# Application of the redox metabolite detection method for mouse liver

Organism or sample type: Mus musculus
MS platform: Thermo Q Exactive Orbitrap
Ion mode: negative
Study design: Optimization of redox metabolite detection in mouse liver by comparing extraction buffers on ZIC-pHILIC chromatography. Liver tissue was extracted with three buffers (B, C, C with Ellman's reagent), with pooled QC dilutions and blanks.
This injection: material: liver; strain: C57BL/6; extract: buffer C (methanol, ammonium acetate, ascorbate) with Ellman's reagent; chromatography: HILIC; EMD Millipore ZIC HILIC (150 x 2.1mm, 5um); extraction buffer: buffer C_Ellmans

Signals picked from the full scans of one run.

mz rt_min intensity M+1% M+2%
163.113 13.42 2.5e4 - -
196.936 13.45 2.5e4 - -
340.204 13.49 2.5e4 - -
235.954 13.49 2.4e4 - -
142.051 13.49 2.3e4 - -
166.054 13.56 8.2e4 - -
297.153 13.56 5.1e4 - -
312.172 13.56 3.8e4 - -
296.883 13.56 3.2e4 - -
259.984 13.58 3.3e5 - -
364.991 13.58 2.2e5 17 -
260.993 13.58 1.9e5 - -
276.987 13.58 1.3e5 - -
321.985 13.58 1.2e5 - -
350.976 13.58 1.1e5 - -
152.989 13.60 2.1e5 - -
426.937 13.60 1.9e5 - -
138.986 13.60 1.1e5 - -
229.986 13.60 7.6e4 - -
351.058 13.60 7.1e4 - -
275.013 13.60 6.3e4 - -
362.994 13.60 5.6e4 - -
332.063 13.60 4.9e4 - -
458.903 13.60 4.9e4 - -
367.052 13.60 3.1e4 - -
195.051 13.60 3.0e4 - -
343.968 13.60 2.9e4 - -
96.977 13.64 7.0e4 - -
127.040 13.64 2.5e4 - -
115.076 13.67 3.5e5 - -
140.966 13.67 5.3e4 - -
394.852 13.67 4.4e4 - -
123.902 13.67 4.2e4 - -
258.985 13.67 3.4e4 - -
286.920 13.67 2.5e4 - -
145.087 13.67 2.5e4 - -
396.971 13.71 7.2e4 - -
294.180 13.71 2.7e4 - -
334.896 13.75 5.1e4 - -
362.855 13.75 2.6e4 - -
94.993 13.78 1.1e5 - -
246.930 13.78 6.6e4 - -
146.966 13.82 3.2e4 - -
183.103 13.82 2.9e4 - -
123.056 13.86 3.3e4 - -
313.931 13.89 3.0e4 - -
157.051 13.89 2.5e4 - -
320.896 13.93 3.5e4 - -
321.985 13.95 2.5e4 - -
259.985 13.97 1.2e5 - -
260.993 13.97 8.2e4 - -
426.937 13.97 7.7e4 - -
276.987 13.97 4.6e4 - -
350.976 13.97 4.0e4 - -
259.977 13.97 3.3e4 - -
166.958 13.97 2.8e4 - -
232.925 14.00 7.9e4 - -
194.906 14.00 3.2e4 - -
182.010 14.00 2.7e4 - -
199.098 14.00 2.5e4 - -
129.019 14.03 1.4e5 - -
111.009 14.03 8.5e4 - -
146.102 14.03 2.6e4 - -
115.076 14.05 3.5e5 - -
145.014 14.05 1.0e5 - -
396.970 14.05 9.5e4 - -
177.029 14.05 5.7e4 - -
172.970 14.05 4.8e4 - -
295.885 14.05 3.4e4 - -
124.007 14.05 3.0e4 - -
142.051 14.05 2.7e4 - -
458.903 14.05 2.5e4 - -
111.020 14.05 2.5e4 - -
131.071 14.05 2.4e4 - -
125.024 14.05 2.4e4 - -
96.977 14.08 7.4e4 - -
145.098 14.10 3.1e5 - -
154.960 14.10 4.0e4 - -
116.929 14.13 4.6e4 - -
153.113 14.13 2.5e4 - -
159.066 14.15 2.9e4 - -
185.091 14.15 2.7e4 - -
160.062 14.15 2.6e4 - -
351.011 14.18 4.8e4 - -
154.087 14.18 3.4e4 - -
190.919 14.18 2.9e4 - -
456.940 14.20 5.8e4 - -
494.890 14.20 2.6e4 - -
472.942 14.22 3.2e4 - -
372.957 14.22 2.9e4 - -
278.983 14.22 2.7e4 - -
138.020 14.23 3.5e5 7 -
110.991 14.23 3.5e5 - -
416.947 14.23 3.2e5 12 8
277.996 14.23 2.7e5 15 -
812.924 14.23 2.4e5 25 25
87.885 14.23 2.4e5 - -
303.975 14.23 2.1e5 - -
98.743 14.23 2.0e5 - -
87.883 14.23 1.6e5 - -
398.956 14.23 1.6e5 11 -
261.980 14.23 1.5e5 - -
335.017 14.23 1.1e5 - -
275.979 14.23 1.1e5 - -
151.981 14.23 1.1e5 - -
106.996 14.23 1.1e5 - -
122.991 14.23 1.0e5 - -
301.011 14.23 8.7e4 - -
181.992 14.23 8.1e4 - -
275.013 14.23 8.0e4 - -
96.977 14.23 7.7e4 - -
273.976 14.23 7.6e4 - -
362.994 14.23 6.5e4 - -
196.979 14.23 6.4e4 - -
343.968 14.23 5.9e4 - -
570.998 14.23 5.5e4 - -
297.153 14.23 5.4e4 - -
185.969 14.23 5.3e4 - -
199.982 14.23 5.1e4 - -
450.923 14.23 5.1e4 - -
123.999 14.23 5.0e4 - -
531.943 14.23 4.8e4 - -
834.905 14.23 4.5e4 - -
223.028 14.23 4.3e4 - -
221.182 14.23 4.0e4 - -
661.122 14.23 3.7e4 - -
310.878 14.23 3.6e4 - -
184.968 14.23 3.5e4 - -
331.000 14.23 3.4e4 - -
274.000 14.23 3.3e4 - -
154.963 14.23 3.2e4 - -
400.868 14.23 2.9e4 - -
140.035 14.23 2.9e4 - -
280.905 14.23 2.7e4 - -
179.056 14.23 2.6e4 - -
123.009 14.23 2.6e4 - -
112.961 14.23 2.4e4 - -
121.030 14.25 3.2e5 15 -
213.186 14.25 5.6e4 - -
237.871 14.25 4.3e4 - -
228.205 14.25 4.0e4 - -
295.885 14.25 3.6e4 - -
483.898 14.25 3.6e4 - -
240.871 14.25 3.6e4 - -
286.920 14.25 3.4e4 - -
133.066 14.25 3.0e4 - -
199.098 14.25 2.6e4 - -
196.936 14.28 2.6e4 - -
306.897 14.28 2.4e4 - -
135.971 14.30 3.4e5 - -
148.962 14.30 3.8e4 - -
522.911 14.30 2.7e4 - -
96.977 14.33 7.1e4 - -
190.919 14.38 2.9e4 - -
137.967 14.38 2.3e4 - -
256.891 14.40 4.5e4 - -
313.931 14.40 3.7e4 - -
223.134 14.40 2.4e4 - -
312.902 14.40 2.4e4 - -
234.158 14.40 2.4e4 - -
187.061 14.40 2.3e4 - -
220.936 14.43 2.9e4 - -
116.035 14.43 2.5e4 - -
434.844 14.45 3.1e4 - -
164.939 14.45 2.9e4 - -
320.896 14.45 2.7e4 - -
350.870 14.45 2.4e4 - -
235.954 14.48 2.8e4 - -
198.005 14.48 2.6e4 - -
213.143 14.48 2.4e4 - -
158.944 14.48 2.4e4 - -
251.016 14.50 3.1e4 - -
96.009 14.50 2.5e4 - -
96.985 14.50 2.4e4 - -
570.998 14.52 5.4e4 - -
396.970 14.53 1.5e5 - -
115.004 14.53 1.1e5 - -
254.015 14.53 3.2e4 - -
194.940 14.53 3.0e4 - -
394.931 14.53 2.6e4 - -
115.076 14.55 3.1e5 - -
94.993 14.55 1.2e5 - -
145.014 14.55 5.3e4 - -
90.971 14.58 2.7e5 - -
156.943 14.58 2.7e5 - -
222.915 14.58 2.3e5 - -
100.986 14.58 2.0e5 - -
146.966 14.58 5.8e4 - -
116.960 14.58 4.0e4 - -
86.000 14.58 2.8e4 - -
114.020 14.58 2.5e4 - -
144.976 14.58 2.4e4 - -
138.942 14.58 2.4e4 - -
204.913 14.60 6.9e4 - -
184.968 14.60 5.7e4 - -
115.076 14.66 3.2e5 - -
99.009 14.66 7.3e4 - -
410.960 14.68 2.8e5 16 9
394.944 14.68 2.5e4 - -
173.958 14.71 4.5e4 - -
